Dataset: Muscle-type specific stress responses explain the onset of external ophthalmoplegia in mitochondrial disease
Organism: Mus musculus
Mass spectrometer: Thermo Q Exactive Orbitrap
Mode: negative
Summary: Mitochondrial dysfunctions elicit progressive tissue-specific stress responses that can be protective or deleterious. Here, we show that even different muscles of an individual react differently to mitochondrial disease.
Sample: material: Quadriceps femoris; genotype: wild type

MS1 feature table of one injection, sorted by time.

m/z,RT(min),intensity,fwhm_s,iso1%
115.040,12.98,2.5e5,5,-
194.947,13.00,1.5e6,39,-
111.009,13.04,3.8e5,20,-
292.923,13.06,5.3e5,35,-
114.056,13.06,2.7e5,23,-
422.088,13.08,5.5e5,10,-
91.040,13.14,9.1e5,16,-
89.048,13.18,2.8e5,11,-
62.013,13.20,4.1e5,13,-
59.014,13.22,3.0e6,10,-
59.997,13.26,4.2e5,156,-
89.002,13.28,3.4e5,81,-
91.022,13.32,4.8e5,71,-
75.009,13.34,4.3e5,100,-
101.025,13.34,3.3e5,49,-
61.006,13.38,8.0e6,7,-
59.014,13.38,3.0e6,13,-
89.003,13.38,2.9e5,8,-
80.965,13.40,4.9e5,72,-
61.056,13.42,5.0e5,54,-
103.041,13.42,2.1e5,12,-
74.025,13.44,3.3e5,11,-
89.028,13.46,3.5e5,14,-
60.989,13.52,2.5e6,6,-
96.970,13.56,5.7e6,14,-
59.014,13.56,3.3e6,7,-
85.030,13.56,3.4e5,16,-
62.013,13.56,3.1e5,14,-
173.009,13.62,4.0e5,6,-
115.040,13.62,2.8e5,18,-
96.970,13.75,5.1e6,48,-
59.985,13.77,4.2e5,16,-
84.009,13.79,1.8e6,138,-
347.040,13.79,3.2e5,29,-
62.013,13.79,2.9e5,15,-
345.214,13.81,2.5e5,7,-
59.014,13.83,3.0e6,16,-
121.030,13.83,7.0e5,64,-
89.028,13.91,3.1e5,19,-
256.236,13.97,2.7e5,8,-
131.083,13.99,3.0e5,13,-
74.025,14.03,3.9e5,14,-
176.936,14.03,3.7e5,13,-
59.996,14.03,3.0e5,8,-
115.040,14.03,2.6e5,12,-
60.989,14.07,2.6e6,10,-
85.030,14.09,2.2e5,9,-
133.014,14.15,3.6e5,26,-
59.025,14.21,5.0e5,111,-
59.997,14.27,2.9e5,11,-
60.988,14.31,1.6e6,17,-
101.025,14.33,3.6e5,36,-
60.981,14.35,6.0e6,10,-
60.980,14.35,3.9e6,4,-
94.993,14.35,2.6e5,29,-
209.030,14.45,2.2e5,10,-
103.041,14.55,3.4e5,52,-
85.030,14.55,2.4e5,10,-
62.013,14.69,3.1e5,18,-
59.014,14.71,3.1e6,11,-
91.022,14.71,4.9e5,96,-
94.993,14.75,2.9e5,20,-
292.923,14.75,2.3e5,8,-
59.014,14.83,2.9e6,6,-
59.985,14.83,4.7e5,39,-
166.054,14.85,7.8e5,14,-
136.950,14.85,2.6e5,7,-
101.025,14.88,3.3e5,56,-
101.061,14.88,3.2e5,95,-
59.014,14.94,2.8e6,5,-
60.981,14.98,2.9e6,4,-
103.041,14.98,2.9e5,45,-
163.061,14.98,2.3e5,9,-
62.013,15.06,3.0e5,24,-
145.098,15.10,2.6e6,14,-
256.236,15.16,2.5e5,14,-
209.030,15.24,2.5e5,13,-
115.040,15.26,2.2e5,11,-
96.970,15.28,3.2e6,6,-
101.061,15.30,3.4e5,10,-
59.014,15.36,3.1e6,56,-
74.025,15.36,2.7e5,10,-
136.950,15.38,2.8e5,21,-
60.943,15.56,6.8e5,8,-
256.236,15.56,2.7e5,22,-
60.996,15.58,3.1e6,8,-
62.013,15.60,3.5e5,12,-
114.056,15.64,2.5e5,20,-
61.006,15.65,7.0e6,5,-
60.988,15.65,1.3e6,7,-
131.083,15.65,7.1e5,7,-
237.124,15.65,2.8e5,7,-
283.264,15.67,2.6e5,23,-
173.104,15.71,4.8e6,17,10
143.108,15.77,3.6e5,23,-
163.061,15.79,2.0e5,18,-
90.972,15.81,2.4e5,11,-
59.025,15.93,4.9e5,55,-
103.040,15.93,2.7e5,11,-
192.023,16.01,3.1e5,11,-
91.668,16.01,2.1e5,18,-
60.997,16.03,1.7e6,26,-
157.123,16.07,8.5e5,7,-
62.013,16.07,3.9e5,23,-
283.264,16.07,2.7e5,7,-
114.056,16.07,2.1e5,8,-
115.077,16.17,2.4e5,11,-
74.025,16.19,3.3e5,22,-
87.009,16.27,6.9e5,14,-
59.985,16.27,3.9e5,29,-
136.949,16.29,3.9e5,25,-
103.041,16.29,2.5e5,19,-
60.987,16.33,1.4e6,5,-
101.061,16.39,3.5e5,54,-
91.668,16.39,1.7e5,14,-
89.047,16.41,3.4e5,51,-
90.972,16.41,2.7e5,13,-
59.014,16.53,3.1e6,29,-
101.025,16.53,2.9e5,39,-
74.025,16.55,2.4e5,8,-
75.009,16.57,4.1e5,29,-
129.056,16.59,5.0e5,78,-
59.025,16.63,4.8e5,66,-
114.056,16.67,2.4e5,13,-
103.041,16.71,3.5e5,26,-
60.981,16.75,2.6e6,5,-
80.965,16.77,4.5e5,19,-
143.108,16.81,2.5e5,8,-
101.061,16.83,3.1e5,29,-
59.014,16.89,3.0e6,20,-
60.979,16.93,2.9e6,5,-
213.078,16.97,2.4e5,13,-
91.668,16.97,1.8e5,13,-
61.005,17.05,6.7e6,8,-
60.988,17.05,1.9e6,17,-
89.002,17.05,3.4e5,193,-
78.959,17.09,3.6e5,11,-
90.972,17.11,2.6e5,42,-
75.009,17.13,4.8e5,34,-
60.998,17.15,2.1e6,8,-
91.668,17.15,2.0e5,8,-
136.950,17.21,4.2e5,31,-
59.014,17.23,2.9e6,5,-
237.124,17.25,2.2e5,11,-
59.014,17.29,3.0e6,25,-
103.015,17.31,4.3e5,63,-
194.946,17.31,3.1e5,16,-
116.072,17.45,4.1e5,28,-
114.056,17.47,2.9e5,20,-
60.010,17.49,6.5e5,8,-
194.946,17.49,2.9e5,6,-
101.025,17.51,2.2e5,7,-
85.030,17.53,2.4e5,8,-
96.970,17.61,1.9e6,107,-
136.950,17.69,3.7e5,14,-
61.006,17.73,6.2e6,8,-
115.040,17.73,2.7e5,25,-
59.014,17.75,3.5e6,29,-
101.025,17.75,3.8e5,10,-
103.041,17.75,3.8e5,36,-
89.002,17.75,3.2e5,154,-
80.965,17.77,3.3e5,37,-
60.980,17.79,5.7e6,6,-
60.981,17.79,2.9e6,6,-
89.028,17.81,4.2e5,13,-
194.946,17.85,2.3e5,13,-
116.072,17.87,5.5e5,26,-
103.015,17.91,3.8e5,22,-
90.972,17.91,2.9e5,25,-
78.959,17.93,2.9e5,23,-
91.022,18.05,5.0e5,74,-
89.003,18.05,4.0e5,7,-
143.108,18.07,2.8e5,24,-
157.123,18.09,5.0e5,18,-
62.013,18.09,3.1e5,13,-
61.005,18.13,6.5e6,4,-
101.061,18.13,4.6e5,30,-
60.981,18.17,8.0e6,6,-
74.025,18.17,2.5e5,12,-
89.047,18.21,3.5e5,164,-
100.041,18.21,2.0e5,8,-
115.040,18.23,2.7e5,29,-
91.669,18.23,2.0e5,11,-
103.041,18.29,2.5e5,10,-
59.985,18.35,4.3e5,24,-
62.013,18.35,2.9e5,11,-
114.056,18.35,2.5e5,11,-
87.045,18.35,2.0e5,10,-
71.014,18.41,4.1e5,11,-
60.990,18.46,5.2e6,11,-
103.015,18.56,3.7e5,35,-
85.030,18.58,2.7e5,11,-
115.040,18.60,2.9e5,7,-
136.950,18.62,3.4e5,22,-
60.942,18.64,8.6e5,38,-
60.980,18.68,7.6e6,6,-
61.006,18.70,3.4e6,8,-
59.014,18.70,2.9e6,14,-
59.997,18.70,3.8e5,86,-
103.041,18.70,2.3e5,12,-
